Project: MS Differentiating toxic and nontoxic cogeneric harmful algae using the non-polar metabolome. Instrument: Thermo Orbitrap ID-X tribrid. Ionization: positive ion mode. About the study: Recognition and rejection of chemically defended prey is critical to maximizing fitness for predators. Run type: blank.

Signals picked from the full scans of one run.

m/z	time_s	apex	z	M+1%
431.384	142	2.1e6	1	26
880.612	142	1.3e6	1	48
758.563	142	1.1e6	1	45
381.420	142	4.4e6	1	26
839.625	142	1.8e6	2	98
496.421	142	1.2e6	1	29
836.586	142	1.0e6	1	53
714.536	143	1.4e6	1	41
792.560	143	9.5e5	1	48
828.604	143	5.7e5	1	57
376.319	144	1.1e6	1	24
452.395	144	9.1e5	1	26
748.534	144	7.4e5	1	41
819.497	144	5.9e5	1	43
685.578	144	3.7e6	-	-
670.510	144	1.5e6	1	38
457.350	144	1.1e6	1	25
1382.052	144	9.0e5	1	75
1043.788	144	8.0e5	1	51
775.471	144	7.9e5	1	35
675.465	144	7.6e5	1	40
1029.792	144	5.8e5	1	61
691.529	145	3.5e7	1	38
709.540	145	2.0e7	1	42
686.574	145	1.4e7	1	44
713.511	145	1.3e7	1	41
704.584	145	1.2e7	1	44
353.266	145	8.4e6	1	20
690.533	145	8.4e6	-	-
708.543	145	5.0e6	-	-
712.514	145	3.5e6	-	-
703.588	145	3.5e6	-	-
406.329	145	2.8e6	1	27
683.543	145	2.1e6	1	40
374.307	145	2.1e6	1	23
331.284	145	1.9e6	1	25
313.274	145	1.5e6	1	25
340.394	145	1.2e6	1	20
1360.070	145	1.2e6	1	85
631.439	145	1.2e6	1	27
348.311	145	1.0e6	1	26
868.646	145	9.3e5	2	87
731.445	145	8.9e5	1	30
784.578	145	8.3e5	1	42
687.419	145	8.0e5	1	44
707.503	145	7.2e5	1	47
1359.072	145	6.0e5	-	-
626.484	145	2.0e6	1	28
413.324	145	1.6e6	1	25
408.368	145	1.2e6	1	20
391.342	145	5.7e5	-	-
408.308	146	6.5e6	1	27
338.342	146	1.1e6	1	22
587.413	146	1.1e6	1	26
628.195	146	2.6e6	1	33
582.458	146	1.9e6	1	34
228.196	146	1.5e6	1	11
897.667	146	9.4e5	2	116
250.178	146	7.6e5	1	13
1098.830	146	6.1e5	1	59
714.605	147	1.9e6	1	40
732.615	147	1.6e6	1	40
740.552	147	1.5e6	1	44
364.342	147	1.1e6	1	31
347.316	147	9.5e5	1	23
384.347	147	7.8e5	1	32
375.314	147	6.5e5	-	-
543.387	147	5.7e5	-	-
431.384	147	4.5e6	1	26
538.431	147	1.5e6	1	30
642.515	147	5.6e5	1	30
656.226	147	5.4e5	1	28
926.688	148	1.2e6	2	103
608.473	148	1.2e6	-	-
429.405	148	7.1e5	1	25
696.526	149	2.2e6	1	39
494.405	149	1.1e6	1	24
598.489	149	7.1e5	1	33
564.447	149	6.8e5	1	30
902.395	149	1.7e6	1	59
955.709	149	1.3e6	2	97
972.473	149	1.2e6	1	66
409.452	149	1.1e6	1	42
930.426	149	1.1e6	1	63
986.489	149	7.9e5	1	69
643.151	149	6.5e5	3	90
610.570	150	1.0e6	1	39
455.334	150	6.0e5	1	24
554.463	150	5.9e5	1	32
652.500	151	2.0e6	1	36
984.730	151	1.2e6	2	112
469.455	151	8.8e5	1	32
473.431	151	1.8e6	1	27
487.447	151	8.4e5	1	28
439.462	151	7.4e5	1	33
662.498	151	6.6e5	3	107
510.436	151	6.5e5	1	28
430.364	151	5.9e5	1	23
1013.751	152	1.1e6	2	119
681.845	152	6.6e5	3	122
466.410	153	5.3e5	1	26
312.326	153	9.3e5	1	22
1042.772	154	7.2e5	2	122
409.452	156	2.6e6	1	30
1071.792	156	6.5e5	2	123
564.447	156	6.5e5	1	31
720.540	156	6.1e5	3	122
1100.814	158	6.3e5	2	105
681.698	158	2.4e7	1	46
703.680	158	7.4e6	1	42
1044.025	158	2.4e6	1	66
414.442	158	1.1e6	1	26
386.411	158	1.0e6	1	26
1093.957	158	6.6e5	1	71
739.887	158	6.1e5	3	94
786.594	158	5.9e5	1	41
341.353	159	1.1e8	1	24
428.457	159	2.6e7	1	27
442.473	159	1.4e7	1	32
363.335	159	9.2e6	1	20
753.612	159	4.0e6	1	52
731.630	159	4.0e6	1	49
385.390	159	2.0e6	1	25
733.643	159	1.9e6	1	52
399.406	159	9.0e5	1	23
479.392	159	7.0e5	-	-
702.214	160	1.9e6	1	44
742.568	160	8.6e5	1	46
1129.834	160	5.8e5	2	93
747.592	161	3.4e6	1	47
746.596	161	8.4e5	-	-
368.425	161	7.6e6	1	26
698.541	161	1.1e6	1	42
393.298	162	6.3e6	1	26
763.606	162	1.1e6	-	-
783.575	162	3.0e6	1	46
803.543	162	1.7e6	1	51
654.515	162	1.2e6	1	33
724.557	162	1.0e6	1	41
436.342	163	7.3e6	1	28
413.266	163	6.8e6	1	27
478.389	163	4.8e6	1	31
492.405	163	2.7e6	1	32
798.588	163	6.5e5	1	52
391.284	164	1.7e7	1	27
279.159	164	7.9e5	1	14
722.431	165	2.9e6	1	43
376.342	165	1.3e6	1	21
610.489	165	9.2e5	1	35
747.592	165	1.4e7	1	46
742.637	165	9.9e6	1	45
760.647	165	9.4e6	1	51
381.298	165	9.2e6	1	23
638.337	165	8.9e6	1	37
769.574	165	8.0e6	1	50
765.602	165	7.7e6	1	49
643.292	165	4.2e6	1	35
708.415	165	4.1e6	1	41
746.595	165	3.6e6	-	-
739.606	165	3.4e6	1	45
621.310	165	3.1e6	1	34
666.368	165	2.7e6	1	36
741.640	165	2.5e6	-	-
759.651	165	2.4e6	-	-
764.606	165	2.1e6	-	-
402.338	165	2.0e6	1	9
359.316	165	1.4e6	1	19
371.316	166	1.9e7	1	25
768.577	166	1.9e6	-	-
388.342	166	1.8e6	1	27
341.305	166	8.2e5	1	26
788.678	166	1.5e6	1	47
259.190	166	6.8e5	1	16
770.667	167	1.7e6	1	43
680.531	167	8.3e5	1	43
566.463	167	7.0e5	1	31
467.493	167	5.4e5	1	39
416.373	167	7.9e6	1	26
458.420	167	2.2e6	1	28
472.436	167	1.0e6	1	31
763.606	168	8.1e5	-	-
783.575	168	1.2e6	1	52
508.556	169	6.2e5	1	35
636.505	170	5.5e5	1	34
565.524	171	1.1e6	1	35
884.667	171	5.5e5	1	56
338.342	172	1.3e6	1	23
340.357	172	1.0e6	1	25
437.483	174	1.5e6	1	35
840.641	174	1.1e6	1	45
776.233	175	1.4e6	1	52
364.357	175	5.5e5	1	24
796.615	177	2.0e6	1	43
759.661	177	7.1e5	1	48
369.384	178	5.4e7	1	26
456.489	178	1.9e7	1	32
470.504	178	1.2e7	1	31
737.761	178	7.9e6	1	53
391.366	178	4.4e6	1	24
759.743	178	2.3e6	1	51
